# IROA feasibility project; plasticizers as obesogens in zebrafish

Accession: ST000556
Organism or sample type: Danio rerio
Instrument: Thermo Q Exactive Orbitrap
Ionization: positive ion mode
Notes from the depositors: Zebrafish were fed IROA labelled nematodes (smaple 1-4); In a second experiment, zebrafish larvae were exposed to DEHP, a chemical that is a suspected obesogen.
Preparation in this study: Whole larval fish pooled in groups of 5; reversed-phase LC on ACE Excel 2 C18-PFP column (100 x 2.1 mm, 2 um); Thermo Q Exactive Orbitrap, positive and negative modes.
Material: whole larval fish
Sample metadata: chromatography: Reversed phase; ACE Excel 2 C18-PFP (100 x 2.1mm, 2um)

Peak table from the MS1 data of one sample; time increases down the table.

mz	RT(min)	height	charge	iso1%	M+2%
125.096	15.21	2.7e5	1	8	-
443.238	15.21	1.4e5	1	26	-
438.283	15.21	9.1e4	1	30	-
403.247	15.21	5.9e4	1	20	-
143.106	15.21	5.7e4	-	-	-
279.158	15.21	1.4e5	-	-	-
88.076	15.22	1.5e5	-	-	-
434.467	15.23	4.3e4	-	-	-
221.153	15.23	1.4e5	1	13	-
280.263	15.23	5.5e4	1	25	-
81.520	15.25	4.4e4	-	-	-
407.278	15.26	3.6e5	1	24	5
424.307	15.26	4.8e4	1	24	-
84.058	15.26	4.6e4	-	-	-
438.379	15.26	4.3e4	1	23	-
429.261	15.27	1.8e5	1	25	-
81.520	15.27	4.4e4	-	-	-
342.780	15.32	2.0e5	-	-	-
84.058	15.33	4.8e4	-	-	-
343.280	15.34	4.8e4	-	-	-
90.526	15.34	1.1e5	-	-	-
85.076	15.35	8.3e4	-	-	-
84.058	15.35	4.8e4	-	-	-
394.353	15.35	5.9e4	1	29	-
90.526	15.37	1.1e5	-	-	-
351.282	15.38	2.0e5	2	50	-
99.055	15.38	8.3e4	-	-	-
702.561	15.38	1.0e5	-	-	-
85.076	15.41	7.5e4	-	-	-
701.554	15.41	2.1e5	-	-	-
74.060	15.42	1.5e5	-	-	-
84.058	15.42	4.3e4	-	-	-
119.086	15.42	2.1e5	1	10	-
338.342	15.43	5.7e4	1	24	-
217.159	15.44	4.6e4	-	-	-
221.153	15.45	1.8e5	1	14	-
350.326	15.45	7.2e4	1	20	53
85.076	15.45	6.0e4	-	-	-
228.232	15.45	5.0e4	-	-	-
279.158	15.49	1.2e5	1	16	-
429.261	15.49	6.2e4	1	30	-
84.058	15.49	4.6e4	-	-	-
85.076	15.50	8.0e4	-	-	-
251.047	15.50	9.7e4	1	16	-
407.278	15.51	6.6e4	1	35	-
459.244	15.51	4.8e4	-	-	-
84.058	15.54	4.3e4	-	-	-
286.309	15.56	4.5e4	1	24	-
135.080	15.58	8.8e4	-	-	-
433.992	15.58	4.5e4	-	-	-
84.057	15.59	4.4e4	-	-	-
311.294	15.61	1.2e5	1	24	-
371.314	15.61	7.3e4	1	24	-
85.076	15.62	9.1e4	-	-	-
84.057	15.67	5.0e4	-	-	-
559.132	15.68	2.3e5	1	50	36
223.063	15.68	1.5e5	-	-	-
519.140	15.68	1.3e5	1	55	34
85.076	15.68	9.9e4	-	-	-
190.071	15.68	5.1e4	-	-	-
582.208	15.68	4.2e4	1	45	29
331.190	15.68	1.1e5	1	24	-
537.148	15.68	8.0e4	-	-	-
538.147	15.68	4.6e4	-	-	-
84.057	15.70	4.8e4	-	-	-
85.076	15.71	1.5e5	-	-	-
81.045	15.71	1.0e5	-	-	-
71.085	15.72	7.5e4	-	-	-
325.309	15.72	4.5e4	-	-	-
74.060	15.73	1.6e5	-	-	-
241.890	15.73	4.8e4	-	-	-
84.057	15.74	7.3e4	-	-	-
83.041	15.74	5.2e4	-	-	-
926.272	15.74	4.9e4	-	-	-
116.053	15.74	4.4e4	-	-	-
243.188	15.75	7.7e4	-	-	-
235.205	15.75	6.6e4	-	-	-
256.299	15.75	1.8e5	-	-	-
84.057	15.75	7.4e4	-	-	-
85.101	15.75	6.3e4	-	-	-
83.081	15.75	5.1e4	-	-	-
71.085	15.76	1.6e5	-	-	-
80.948	15.76	9.6e4	-	-	-
925.270	15.76	4.5e4	-	-	-
85.101	15.77	5.9e4	-	-	-
304.298	15.77	1.3e5	1	28	-
219.175	15.77	1.1e5	-	-	-
393.199	15.77	7.0e4	-	-	-
434.464	15.77	4.8e4	-	-	-
84.057	15.78	7.8e4	-	-	-
329.771	15.78	4.2e4	-	-	-
433.981	15.78	4.6e4	-	-	-
90.507	15.78	4.4e4	-	-	-
85.076	15.78	3.2e5	-	-	-
81.045	15.78	1.8e5	-	-	-
99.055	15.78	1.7e5	-	-	-
356.351	15.78	7.9e4	-	-	-
81.520	15.78	4.5e4	-	-	-
90.526	15.79	1.3e5	-	-	-
123.079	15.79	4.5e4	-	-	-
